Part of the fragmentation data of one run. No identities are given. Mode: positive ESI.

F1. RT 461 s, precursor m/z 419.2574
<peaks>
187.0748, 100
188.0787, 28
159.0791, 21
419.2556, 13
233.1887, 12
227.1798, 10
245.1897, 9
225.0947, 8
226.0932, 7
211.0767, 6
95.0860, 6
401.2521, 6
215.1812, 6
417.2545, 5
131.0866, 5
107.0883, 5
221.0963, 5
121.1002, 4
</peaks>

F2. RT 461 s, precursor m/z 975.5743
<peaks>
499.2818, 100
467.2512, 25
500.2832, 18
441.2487, 9
482.2758, 9
501.2913, 9
497.2699, 8
481.2691, 7
468.2590, 5
466.2422, 5
</peaks>

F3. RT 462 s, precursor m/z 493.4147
<peaks>
493.4149, 100
157.1018, 9
491.3989, 9
105.0703, 8
148.1131, 8
255.1333, 8
491.4446, 6
</peaks>

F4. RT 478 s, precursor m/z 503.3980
<peaks>
503.3959, 100
501.3740, 20
417.2406, 13
225.0900, 8
471.3733, 7
229.1699, 6
105.0751, 6
215.1768, 6
186.1020, 5
</peaks>

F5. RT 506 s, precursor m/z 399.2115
<peaks>
399.2112, 100
243.0719, 2
156.1376, 2
194.1147, 1
152.0754, 1
256.3139, 1
</peaks>

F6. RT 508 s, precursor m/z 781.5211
<peaks>
781.5186, 100
401.2123, 25
399.2109, 24
779.5024, 24
400.2169, 23
161.0536, 17
287.1953, 14
243.1342, 14
345.2031, 12
245.1540, 12
297.1935, 11
177.0881, 10
261.1035, 10
463.3218, 10
217.1181, 10
402.2143, 10
229.1206, 9
565.3906, 9
</peaks>

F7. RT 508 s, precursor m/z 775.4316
<peaks>
399.2107, 100
400.2138, 17
401.2082, 12
402.2108, 3
135.1149, 3
157.0994, 3
189.1691, 3
156.1401, 3
161.1332, 3
171.1199, 3
175.1453, 3
133.1011, 2
173.1301, 2
202.1608, 2
187.1463, 2
445.3412, 2
440.2464, 2
235.1474, 2
</peaks>

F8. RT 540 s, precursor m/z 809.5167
<peaks>
415.1888, 100
416.1920, 27
172.1159, 22
417.1848, 19
116.0515, 12
809.5218, 7
418.1869, 6
173.1187, 4
243.0751, 3
174.1072, 3
313.2748, 2
301.1508, 2
204.0897, 2
</peaks>

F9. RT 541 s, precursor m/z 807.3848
<peaks>
415.1878, 100
172.1143, 33
116.0530, 16
416.1901, 16
417.1868, 13
418.1892, 4
393.2029, 3
210.0917, 3
173.1136, 3
300.1413, 3
395.2080, 3
174.1200, 2
</peaks>

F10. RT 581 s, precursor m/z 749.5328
<peaks>
749.5328, 100
245.1508, 13
259.1669, 9
747.5135, 8
177.0882, 8
313.2133, 8
229.1195, 7
549.3858, 6
381.2752, 5
243.1366, 5
411.2891, 5
517.3964, 5
397.2707, 5
227.1435, 5
297.1829, 5
465.3379, 4
731.5142, 4
617.4472, 4
</peaks>

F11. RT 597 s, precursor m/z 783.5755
<peaks>
393.2985, 100
413.2661, 43
394.3008, 23
414.2695, 12
301.1404, 5
395.3040, 4
281.1725, 2
415.2761, 1
189.0133, 1
282.1746, 1
</peaks>

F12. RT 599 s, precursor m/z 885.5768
<peaks>
495.2998, 100
496.3053, 36
413.2651, 33
414.2686, 11
494.5667, 9
497.3126, 6
885.5711, 6
495.5714, 5
498.3198, 4
301.1439, 4
415.2766, 4
474.3110, 3
496.5658, 3
536.3339, 2
496.3960, 2
</peaks>

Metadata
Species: Cyanobacteria
Acquired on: maXis
Data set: Cyanobacteria Plate 32 33 34
